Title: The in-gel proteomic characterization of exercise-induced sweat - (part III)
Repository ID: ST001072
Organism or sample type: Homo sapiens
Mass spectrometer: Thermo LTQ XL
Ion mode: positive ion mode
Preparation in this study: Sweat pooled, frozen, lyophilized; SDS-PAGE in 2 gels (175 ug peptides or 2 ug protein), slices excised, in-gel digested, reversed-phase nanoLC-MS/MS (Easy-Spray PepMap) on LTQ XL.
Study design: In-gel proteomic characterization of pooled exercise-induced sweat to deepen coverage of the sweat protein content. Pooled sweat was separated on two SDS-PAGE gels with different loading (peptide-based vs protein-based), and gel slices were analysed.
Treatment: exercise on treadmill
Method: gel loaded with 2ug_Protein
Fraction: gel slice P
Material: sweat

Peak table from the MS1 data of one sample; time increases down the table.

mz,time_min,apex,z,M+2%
379.847,5.82,5.2e2,-,-
760.218,5.82,5.0e2,-,-
395.350,5.90,6.8e2,-,-
402.963,6.01,7.0e2,-,-
686.197,6.01,5.9e2,-,-
431.099,6.04,7.8e2,-,-
382.874,6.07,7.1e2,-,-
409.440,6.07,6.7e2,-,-
611.182,6.07,6.2e2,-,-
654.142,6.10,5.7e2,-,-
682.228,6.10,5.3e2,-,-
371.943,6.16,7.4e2,-,-
448.098,6.16,6.4e2,-,-
476.999,6.16,6.0e2,-,-
388.894,6.21,6.2e2,-,-
350.891,6.21,4.3e2,-,-
906.258,6.27,5.0e2,-,-
638.093,6.27,4.9e2,-,-
755.246,6.30,7.0e2,-,-
455.858,6.30,5.0e2,-,-
379.393,6.52,5.2e2,-,-
669.173,6.66,5.7e2,-,-
400.349,6.66,5.5e2,-,-
372.908,6.73,1.2e3,-,-
356.893,6.73,9.0e2,-,-
1037.269,6.84,9.8e2,-,-
800.180,6.84,6.6e2,-,-
413.361,6.94,7.0e2,-,-
433.081,7.05,1.2e3,-,-
682.226,7.05,7.1e2,-,-
402.963,7.05,5.9e2,-,-
395.203,7.16,1.4e3,-,-
413.214,7.16,1.2e3,-,-
354.897,7.32,7.3e2,-,-
393.297,7.38,9.7e3,1,-
413.265,7.42,2.9e3,-,-
361.252,7.42,1.6e3,-,-
373.252,7.42,1.3e3,-,-
358.252,7.42,8.1e2,-,-
363.268,7.48,2.8e3,-,-
432.297,7.48,2.7e3,-,-
635.125,7.48,2.2e3,-,-
488.087,7.48,1.6e3,-,-
479.257,7.48,1.5e3,-,-
359.237,7.48,1.3e3,-,-
562.106,7.52,2.1e3,-,-
489.084,7.52,1.5e3,-,-
367.133,7.52,9.1e2,-,-
1389.785,7.80,7.6e4,-,-
988.811,7.80,5.0e4,-,-
852.839,7.80,4.0e4,-,-
1104.786,7.80,4.0e4,-,-
1195.833,7.80,3.9e4,-,-
1061.832,7.80,3.8e4,-,-
1293.802,7.80,3.6e4,-,-
526.880,7.80,3.2e4,-,-
1239.774,7.80,2.4e4,-,-
1088.767,7.80,2.2e4,-,-
1222.744,7.80,2.0e4,-,-
1348.821,7.80,1.8e4,-,-
659.881,7.80,1.7e4,-,-
952.794,7.80,1.6e4,-,-
620.899,7.80,1.4e4,-,-
1006.821,7.93,7.2e4,1,-
1099.845,7.93,5.2e4,-,-
1335.763,7.93,4.0e4,-,-
698.870,7.93,3.5e4,-,-
1385.832,7.93,3.3e4,-,-
1268.782,7.93,3.2e4,-,-
814.839,7.93,2.3e4,-,-
1350.792,7.93,2.2e4,-,-
963.868,7.93,2.2e4,-,-
785.945,7.93,2.0e4,-,-
889.869,7.93,1.8e4,-,-
990.808,7.93,1.7e4,-,-
1361.874,7.93,1.4e4,-,-
808.903,7.93,1.3e4,-,-
1252.827,7.93,1.1e4,-,-
872.843,8.06,5.0e4,-,-
965.846,8.06,4.1e4,-,-
716.881,8.06,3.7e4,-,-
1509.734,8.06,3.4e4,1,-
925.872,8.06,2.8e4,-,-
1467.773,8.06,2.5e4,-,-
1216.811,8.06,2.4e4,-,-
834.827,8.06,2.3e4,-,-
736.868,8.06,2.2e4,-,-
1126.763,8.06,1.9e4,-,-
1260.755,8.06,1.8e4,-,-
1356.749,8.06,1.8e4,-,-
1364.840,8.06,1.7e4,-,-
733.907,8.06,1.7e4,-,-
484.963,8.06,1.4e4,-,-
1269.885,8.06,1.4e4,-,-
1333.764,8.20,5.1e4,-,-
1547.730,8.20,4.8e4,-,-
1774.734,8.20,4.5e4,-,-
1235.807,8.20,3.6e4,-,-
1277.769,8.20,3.2e4,1,-
1390.779,8.20,2.5e4,-,-
